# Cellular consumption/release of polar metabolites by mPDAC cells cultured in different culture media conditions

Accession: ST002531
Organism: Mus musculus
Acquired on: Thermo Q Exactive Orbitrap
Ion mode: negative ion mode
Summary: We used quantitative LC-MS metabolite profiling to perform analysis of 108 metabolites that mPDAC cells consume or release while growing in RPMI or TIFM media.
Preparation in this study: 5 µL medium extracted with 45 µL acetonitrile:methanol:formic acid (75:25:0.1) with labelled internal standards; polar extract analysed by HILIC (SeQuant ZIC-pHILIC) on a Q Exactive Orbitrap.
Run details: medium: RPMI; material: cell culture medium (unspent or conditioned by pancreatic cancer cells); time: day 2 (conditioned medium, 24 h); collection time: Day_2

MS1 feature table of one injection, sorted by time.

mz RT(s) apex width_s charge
523.007 662 4.3e4 10 -
74.007 662 3.1e4 6 -
342.993 662 2.4e4 10 -
269.121 662 2.4e4 11 -
160.063 662 2.2e4 24 -
160.951 662 2.1e4 27 -
257.927 662 1.9e4 22 -
501.026 663 6.4e4 7 -
300.993 663 6.4e4 14 -
366.966 663 4.6e4 12 -
544.989 663 4.3e4 8 -
246.029 663 2.9e4 11 -
124.020 663 2.1e4 12 -
144.031 664 5.0e4 20 -
479.044 664 4.7e4 7 -
159.512 664 4.2e4 8 -
156.945 664 4.0e4 18 -
150.038 664 3.6e4 5 -
638.037 664 3.1e4 7 -
188.094 664 3.0e4 28 -
220.938 664 2.2e4 22 -
464.182 664 2.2e4 11 -
206.217 664 1.9e4 11 -
401.977 666 8.7e4 7 -
86.025 666 3.5e4 16 -
324.998 666 2.5e4 6 -
553.775 666 2.4e4 5 -
275.938 666 2.1e4 12 -
164.040 667 1.9e5 11 1
149.029 667 1.9e5 10 -
396.960 667 1.7e5 8 1
160.026 667 1.1e5 12 -
85.013 667 8.2e4 87 -
151.986 667 8.0e4 12 -
232.030 667 5.9e4 12 -
152.036 667 5.9e4 10 -
249.028 667 5.6e4 10 -
94.990 667 5.4e4 11 -
78.959 667 3.4e4 10 -
423.982 667 3.4e4 8 -
474.937 667 3.1e4 8 -
241.106 667 2.1e4 5 -
116.960 667 2.0e4 15 -
334.101 668 9.8e4 14 -
378.952 668 4.8e4 5 -
358.978 668 4.2e4 6 -
307.119 668 3.5e4 8 -
347.042 668 3.4e4 12 -
209.069 668 3.2e4 10 -
340.996 668 2.3e4 25 -
88.989 668 2.2e4 8 -
426.893 669 2.4e5 5 -
270.937 669 2.0e5 5 -
242.993 669 1.7e5 5 -
253.926 669 1.0e5 5 -
248.010 669 9.0e4 5 -
284.949 669 8.4e4 4 -
236.046 669 7.4e4 12 -
352.112 669 6.2e4 7 -
158.945 669 4.3e4 6 -
176.945 669 3.9e4 4 -
260.894 669 2.3e4 5 -
229.014 669 2.1e4 6 -
394.849 670 2.4e5 5 -
350.904 670 2.2e5 4 -
332.893 670 2.2e5 5 -
272.926 670 2.2e5 5 -
256.912 670 8.2e4 4 -
175.986 670 5.2e4 13 -
96.959 670 5.2e4 10 -
434.974 670 4.8e4 4 -
274.874 670 4.8e4 6 -
256.919 670 3.4e4 4 -
356.864 670 2.6e4 44 -
352.040 670 2.0e4 6 -
412.860 672 9.3e4 5 -
474.816 672 7.7e4 9 -
378.889 672 3.7e4 24 -
279.024 672 3.0e4 11 -
492.827 673 4.8e4 5 -
409.148 673 2.5e4 15 -
454.980 673 2.2e4 13 -
414.849 674 1.9e5 18 -
194.957 674 8.0e4 12 -
432.079 674 3.4e4 22 -
572.794 674 3.3e4 21 -
652.761 674 2.5e4 11 -
194.902 674 2.5e4 21 -
260.912 674 2.4e4 37 -
154.088 674 2.1e4 33 -
259.024 675 1.2e5 13 -
201.977 675 7.2e4 21 -
212.891 675 3.9e4 17 -
458.856 675 3.7e4 22 -
424.027 675 3.2e4 9 -
804.797 675 3.2e4 13 -
556.834 675 2.9e4 18 -
767.782 675 2.8e4 13 -
128.998 675 2.4e4 47 -
166.995 675 2.3e4 10 -
523.369 675 2.1e4 24 -
118.952 676 1.7e5 23 -
608.841 676 1.4e5 13 -
586.859 676 1.1e5 11 -
136.963 676 8.7e4 22 -
140.978 676 8.1e4 16 -
278.923 676 4.1e4 51 -
638.051 676 3.7e4 11 -
178.886 676 2.9e4 16 -
398.889 676 2.8e4 11 -
73.233 676 2.4e4 12 -
490.884 676 2.2e4 9 -
768.764 676 2.2e4 10 -
139.981 676 2.1e4 13 -
103.004 678 1.4e5 15 -
706.821 678 7.5e4 12 -
200.945 678 5.9e4 22 -
669.802 678 4.8e4 10 -
357.002 678 4.7e4 12 -
197.897 678 4.2e4 22 -
684.838 678 3.7e4 10 -
662.405 678 2.7e4 56 -
681.777 678 2.1e4 5 -
826.779 678 2.0e4 15 -
78.957 678 1.9e4 9 -
510.863 679 2.1e5 18 -
216.930 679 1.8e5 33 -
158.927 679 5.4e4 13 -
178.941 679 4.7e4 9 -
496.866 679 3.9e4 10 -
806.761 679 3.3e4 6 -
294.874 679 2.6e4 12 -
817.753 679 2.3e4 7 -
134.944 679 2.2e4 12 -
926.721 679 2.2e4 7 -
816.769 679 2.0e4 9 -
198.895 679 2.0e4 15 -
81.046 679 1.9e4 10 -
180.953 680 1.1e5 19 -
730.766 680 5.5e4 12 -
620.815 680 3.9e4 11 -
828.743 680 3.2e4 13 -
718.793 680 2.4e4 12 -
149.996 680 2.4e4 17 -
159.574 680 2.3e4 22 -
865.165 680 2.1e4 28 -
139.977 680 2.1e4 40 -
159.456 680 2.0e4 56 -
423.933 680 1.9e4 34 -
632.788 681 7.6e4 17 -
104.004 681 3.3e4 73 -
779.755 681 2.1e4 10 -
137.022 683 1.1e5 12 -
137.019 683 5.1e4 11 -
168.992 683 5.1e4 16 -
514.827 683 2.7e4 11 -
729.782 683 2.5e4 11 -
137.023 684 1.5e5 12 -
96.974 684 1.3e5 15 -
332.984 684 1.1e5 9 -
96.962 684 6.1e4 10 -
96.975 684 4.4e4 19 -
133.009 684 3.9e4 7 -
182.998 684 3.1e4 13 -
266.969 684 2.8e4 10 -
118.015 684 2.6e4 12 -
137.050 684 2.4e4 11 -
152.928 684 2.4e4 27 -
753.668 684 2.2e4 21 -
237.011 684 2.1e4 9 -
352.916 684 1.9e4 9 -
534.808 685 5.8e4 23 -
326.063 685 3.7e4 19 -
328.971 685 3.3e4 10 -
423.164 685 2.6e4 22 -
523.379 685 2.4e4 87 -
630.824 686 5.6e4 22 -
77.015 686 4.8e4 25 -
728.801 686 4.3e4 21 -
450.090 686 4.2e4 19 -
283.050 686 2.7e4 9 -
75.000 686 2.6e4 11 -
125.901 686 2.6e4 59 -
350.359 686 2.1e4 5 -
205.875 686 1.9e4 28 -
356.930 687 6.8e4 11 -
532.845 687 5.7e4 16 -
308.971 687 5.0e4 11 -
159.516 687 4.5e4 7 -
234.003 687 3.4e4 11 -
258.952 687 3.2e4 9 -
518.823 687 2.7e4 12 -
182.022 687 2.6e4 23 -
336.879 687 2.2e4 15 -
169.987 687 2.0e4 7 -
314.908 689 1.8e5 28 -
312.984 689 1.5e5 12 -
276.963 689 1.2e5 13 -
74.024 689 7.4e4 11 -
336.890 689 5.4e4 23 -
